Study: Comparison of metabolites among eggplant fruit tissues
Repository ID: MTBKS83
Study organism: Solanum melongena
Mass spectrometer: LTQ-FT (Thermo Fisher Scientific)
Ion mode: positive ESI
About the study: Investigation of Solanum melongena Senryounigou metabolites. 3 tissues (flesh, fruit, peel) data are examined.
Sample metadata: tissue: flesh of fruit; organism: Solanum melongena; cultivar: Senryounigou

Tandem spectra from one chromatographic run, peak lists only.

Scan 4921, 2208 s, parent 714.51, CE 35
{"mz_array": [317.30,571.57,573.48,574.55,599.87,600.66,601.60],
 "intensity_array": [1,2,100,33,1,2,3]}

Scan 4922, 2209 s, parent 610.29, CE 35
{"mz_array": [195.13,236.25,365.25,366.39,368.29,397.27,398.29,399.25,436.19,448.30,449.29,450.31,577.37,578.38],
 "intensity_array": [13,8,13,6,10,100,24,4,13,90,23,5,25,7]}

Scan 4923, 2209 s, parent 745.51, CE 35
{"mz_array": [228.95,335.30,449.40,485.39,499.15,571.55,572.40,573.56,575.38,593.56,632.21,647.07,694.14,727.39],
 "intensity_array": [5,6,11,16,8,5,20,100,5,7,12,6,35,49]}

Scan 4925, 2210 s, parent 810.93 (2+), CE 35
{"mz_array": [666.11,667.14,680.10,680.97,722.60,736.60,737.59,788.11,793.64,1065.60,1164.57,1165.57,1221.70,1222.61],
 "intensity_array": [18,7,75,16,17,100,19,18,10,9,23,14,11,7]}

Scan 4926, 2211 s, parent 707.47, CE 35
{"mz_array": [317.31,335.29,521.47,522.61,539.45,577.54,595.49,596.54,613.64,687.85,689.44],
 "intensity_array": [3,1,1,2,1,3,100,24,2,1,2]}

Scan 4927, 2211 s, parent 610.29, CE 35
{"mz_array": [195.22,236.16,365.19,366.32,368.26,396.50,397.33,398.32,436.28,448.28,449.28,450.26,577.39,578.34],
 "intensity_array": [17,8,11,4,12,9,96,24,13,100,25,4,24,8]}

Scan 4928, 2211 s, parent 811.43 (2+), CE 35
{"mz_array": [665.90,666.56,680.11,681.01,722.68,736.34,737.07,737.92,787.82,788.60,1065.49,1164.58,1165.57,1221.64],
 "intensity_array": [19,18,95,22,33,96,100,12,22,19,16,36,19,13]}

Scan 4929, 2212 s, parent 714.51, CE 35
{"mz_array": [571.61,573.47,574.59,600.61,601.52,602.60,696.35],
 "intensity_array": [2,100,35,4,4,1,1]}

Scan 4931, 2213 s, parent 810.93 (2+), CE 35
{"mz_array": [666.13,679.88,680.58,722.45,723.10,736.67,737.55,788.15,1065.57,1066.54,1164.63,1165.65,1221.61,1222.71],
 "intensity_array": [16,32,30,10,11,100,15,17,6,6,16,14,7,6]}

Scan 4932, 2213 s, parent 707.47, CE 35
{"mz_array": [315.35,317.31,335.38,521.67,539.55,559.63,595.47,596.55,689.30],
 "intensity_array": [2,4,2,2,1,2,100,23,1]}

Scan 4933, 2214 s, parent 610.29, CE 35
{"mz_array": [195.17,236.26,365.38,368.30,395.33,396.60,397.30,398.28,436.17,448.24,449.29,450.46,577.28,578.39],
 "intensity_array": [18,6,13,10,4,7,99,26,12,100,26,4,28,10]}

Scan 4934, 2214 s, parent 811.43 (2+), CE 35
{"mz_array": [666.15,680.06,680.85,722.46,723.12,736.65,737.54,788.18,792.84,793.73,1065.56,1164.56,1165.62,1221.56],
 "intensity_array": [17,65,11,10,13,100,22,20,7,5,8,15,12,9]}

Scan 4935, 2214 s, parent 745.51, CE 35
{"mz_array": [317.30,415.22,449.41,573.37,609.44,636.71,646.83,654.77,691.57,694.20,694.81,708.37,709.71,727.11],
 "intensity_array": [17,5,9,100,6,10,7,7,5,6,10,5,6,19]}

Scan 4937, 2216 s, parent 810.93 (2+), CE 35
{"mz_array": [665.90,666.58,679.83,680.46,681.09,722.58,736.43,737.18,788.08,793.57,1065.57,1164.60,1165.57,1221.60],
 "intensity_array": [19,19,59,43,23,26,100,80,27,18,14,36,18,16]}

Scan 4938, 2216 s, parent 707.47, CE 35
{"mz_array": [317.41,335.43,521.40,539.65,559.63,577.39,595.50,596.55,613.56],
 "intensity_array": [3,1,2,1,1,3,100,25,2]}

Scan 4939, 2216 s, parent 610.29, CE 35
{"mz_array": [195.15,224.21,236.27,365.24,366.26,368.24,395.38,397.27,398.34,436.26,448.34,449.32,577.38,578.41],
 "intensity_array": [15,4,8,13,5,10,4,100,18,11,88,23,22,8]}

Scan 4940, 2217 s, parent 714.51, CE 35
{"mz_array": [571.42,573.51,574.56,600.47,601.61,602.56],
 "intensity_array": [2,100,36,3,5,2]}

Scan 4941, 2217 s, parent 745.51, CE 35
{"mz_array": [313.40,317.27,318.55,335.21,415.23,467.11,572.72,573.61,610.44,615.39,631.55,633.62,709.42,727.14],
 "intensity_array": [7,15,6,5,5,20,20,100,7,5,8,6,8,22]}

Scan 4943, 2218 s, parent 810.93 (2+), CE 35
{"mz_array": [665.87,666.64,680.07,681.14,722.67,727.84,736.35,737.11,787.88,788.51,1065.56,1164.57,1165.61,1221.67],
 "intensity_array": [18,13,100,18,31,11,94,95,16,16,14,35,16,12]}

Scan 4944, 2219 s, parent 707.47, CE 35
{"mz_array": [315.43,317.39,335.22,522.59,539.66,559.38,577.54,595.51,596.53,613.65,687.98],
 "intensity_array": [1,3,1,1,1,2,2,100,23,2,1]}

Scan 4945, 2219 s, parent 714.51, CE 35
{"mz_array": [571.66,573.49,574.51,600.51,601.64,697.24],
 "intensity_array": [1,100,35,2,4,1]}

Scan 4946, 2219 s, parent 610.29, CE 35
{"mz_array": [174.22,195.11,236.25,365.27,366.34,368.26,397.29,398.30,436.15,448.24,449.25,577.28,578.37,592.43],
 "intensity_array": [3,13,5,11,6,9,100,23,12,91,22,24,8,3]}

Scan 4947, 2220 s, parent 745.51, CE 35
{"mz_array": [225.17,313.26,317.57,573.55,574.66,589.65,600.57,615.32,632.52,653.50,684.91,692.41,709.03,727.19],
 "intensity_array": [8,6,15,100,5,5,10,9,5,5,5,6,6,5]}

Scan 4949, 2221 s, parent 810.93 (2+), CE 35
{"mz_array": [666.19,680.05,681.08,722.64,736.60,737.55,788.18,793.22,1065.59,1066.62,1164.56,1165.62,1221.56,1222.57],
 "intensity_array": [21,73,14,23,100,29,22,9,7,6,26,15,10,6]}

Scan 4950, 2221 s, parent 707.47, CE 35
{"mz_array": [317.24,335.36,521.65,539.28,577.56,595.48,596.52,613.77],
 "intensity_array": [3,2,2,1,4,100,22,1]}

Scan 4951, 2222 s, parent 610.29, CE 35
{"mz_array": [195.22,236.16,365.17,366.32,368.21,397.26,398.32,436.35,448.34,449.25,450.33,577.36,578.49,592.36],
 "intensity_array": [18,8,14,4,13,100,22,15,97,23,4,23,9,4]}

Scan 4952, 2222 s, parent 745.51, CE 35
{"mz_array": [353.53,566.96,573.46,574.70,602.52,603.42,609.37,647.36,656.54,679.95,693.99,695.48,727.17,728.35],
 "intensity_array": [9,26,100,14,9,10,20,9,7,10,26,9,19,20]}

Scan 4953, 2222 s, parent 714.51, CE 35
{"mz_array": [335.28,571.54,573.49,574.53,600.58,601.56,602.31],
 "intensity_array": [1,3,100,32,3,2,1]}

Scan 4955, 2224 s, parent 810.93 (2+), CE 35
{"mz_array": [665.92,666.73,680.09,681.09,722.64,736.61,737.48,738.11,787.86,788.59,1065.53,1164.58,1165.57,1221.67],
 "intensity_array": [12,6,52,8,17,100,15,6,11,11,7,19,10,13]}

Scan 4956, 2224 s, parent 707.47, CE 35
{"mz_array": [243.30,317.40,335.50,397.53,503.48,521.50,539.52,577.46,595.54,596.47,613.68],
 "intensity_array": [1,3,2,1,1,2,1,3,100,23,2]}
